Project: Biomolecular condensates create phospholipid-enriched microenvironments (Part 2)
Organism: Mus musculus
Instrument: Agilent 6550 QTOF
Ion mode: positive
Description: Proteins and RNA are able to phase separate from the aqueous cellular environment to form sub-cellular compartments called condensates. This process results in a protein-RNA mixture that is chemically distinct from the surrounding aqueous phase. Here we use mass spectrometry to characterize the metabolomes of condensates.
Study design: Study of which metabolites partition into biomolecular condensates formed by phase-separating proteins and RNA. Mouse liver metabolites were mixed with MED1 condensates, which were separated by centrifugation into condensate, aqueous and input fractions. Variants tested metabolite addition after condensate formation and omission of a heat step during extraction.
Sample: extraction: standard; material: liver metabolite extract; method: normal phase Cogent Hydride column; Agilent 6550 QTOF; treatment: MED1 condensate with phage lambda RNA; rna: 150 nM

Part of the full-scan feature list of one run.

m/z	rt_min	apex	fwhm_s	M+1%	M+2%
300.3	0.70	3.3e4	12	-	-
328.3	0.70	3.1e4	10	-	-
109.1	0.70	2.2e4	10	-	-
168.1	0.70	1.2e4	37	-	-
244.1	0.70	1.2e4	15	-	-
151.1	0.70	1.2e4	41	-	-
221.1	0.70	9.8e3	13	-	-
114.1	0.70	8.6e3	8	-	-
418.1	0.71	2.7e4	16	-	-
156.1	0.71	2.1e4	40	-	-
265.2	0.71	1.8e4	13	-	-
243.1	0.71	1.8e4	17	-	-
426.4	0.71	1.3e4	5	-	-
102.1	0.71	1.2e4	15	-	-
277.2	0.71	9.3e3	6	-	-
393.1	0.71	9.1e3	12	-	-
353.3	0.73	3.3e4	18	-	-
414.4	0.73	2.5e4	17	-	-
251.2	0.73	2.3e4	16	-	-
444.4	0.73	1.7e4	12	-	-
413.4	0.73	1.6e4	17	-	-
207.1	0.73	1.3e4	40	-	-
342.3	0.75	3.1e4	15	-	-
281.2	0.75	2.1e4	15	-	-
304.2	0.75	1.8e4	8	-	-
286.2	0.75	1.6e4	28	-	-
697.3	0.75	1.3e4	14	-	-
234.1	0.75	1.2e4	38	-	-
328.3	0.76	3.3e4	10	-	-
272.2	0.76	2.7e4	34	-	-
371.1	0.76	2.6e4	16	-	-
930.2	0.76	2.1e4	18	-	-
256.2	0.76	2.0e4	23	-	-
427.4	0.76	1.5e4	15	-	-
368.3	0.76	1.1e4	20	-	-
200.1	0.78	2.0e4	41	-	-
279.2	0.78	1.7e4	42	-	-
279.2	0.78	1.7e4	13	-	-
333.1	0.78	1.2e4	17	-	-
203.1	0.78	1.1e4	39	-	-
256.3	0.78	9.1e3	9	-	-
173.1	0.78	8.6e3	11	-	-
181.1	0.80	3.5e4	9	-	-
199.2	0.81	3.6e4	41	-	-
167.1	0.81	2.9e4	20	-	-
189.1	0.81	2.5e4	16	-	-
426.4	0.81	1.5e4	31	-	-
101.1	0.81	9.5e3	35	-	-
931.2	0.81	9.3e3	7	-	-
286.2	0.83	3.1e4	18	-	-
388.3	0.83	3.1e4	17	-	-
332.2	0.83	3.0e4	8	-	-
86.1	0.83	2.4e4	42	-	-
216.1	0.83	2.3e4	28	-	-
416.3	0.83	2.2e4	18	-	-
255.2	0.83	1.8e4	17	-	-
323.2	0.83	1.5e4	23	-	-
216.1	0.83	1.5e4	18	-	-
187.1	0.83	1.4e4	41	-	-
444.4	0.83	1.4e4	10	-	-
135.1	0.83	1.1e4	21	-	-
360.3	0.85	3.5e4	11	-	-
300.3	0.85	3.5e4	10	-	-
428.4	0.85	2.1e4	21	-	-
357.3	0.85	1.9e4	42	-	-
245.2	0.85	1.5e4	31	-	-
295.2	0.85	1.4e4	41	-	-
440.4	0.85	1.3e4	7	-	-
441.4	0.85	1.2e4	19	-	-
316.1	0.85	1.1e4	23	-	-
373.3	0.85	1.0e4	18	-	-
181.1	0.86	3.5e4	4	-	-
376.3	0.86	1.2e4	17	-	-
334.2	0.86	1.1e4	23	-	-
387.3	0.86	1.0e4	22	-	-
321.3	0.86	9.9e3	25	-	-
247.1	0.88	2.7e4	32	-	-
269.2	0.88	1.7e4	26	-	-
235.2	0.88	1.2e4	37	-	-
481.5	0.88	1.1e4	4	-	-
388.3	0.90	3.6e4	7	-	-
674.3	0.90	2.4e4	9	68	-
689.2	0.90	1.8e4	7	-	-
155.1	0.90	1.8e4	15	-	-
165.1	0.90	1.3e4	39	-	-
365.3	0.90	1.2e4	15	-	-
703.2	0.90	1.1e4	6	-	-
368.3	0.90	1.0e4	23	-	-
479.5	0.90	9.0e3	8	-	-
383.3	0.91	3.0e4	42	41	-
281.2	0.91	2.3e4	35	-	-
411.3	0.91	1.9e4	42	-	-
409.4	0.91	1.9e4	42	-	-
336.3	0.91	1.8e4	8	-	-
632.2	0.91	1.6e4	8	-	-
151.1	0.91	1.4e4	23	-	-
454.4	0.91	1.3e4	38	-	-
695.4	0.91	1.3e4	8	-	-
323.2	0.91	1.3e4	39	-	-
350.3	0.91	1.2e4	25	-	-
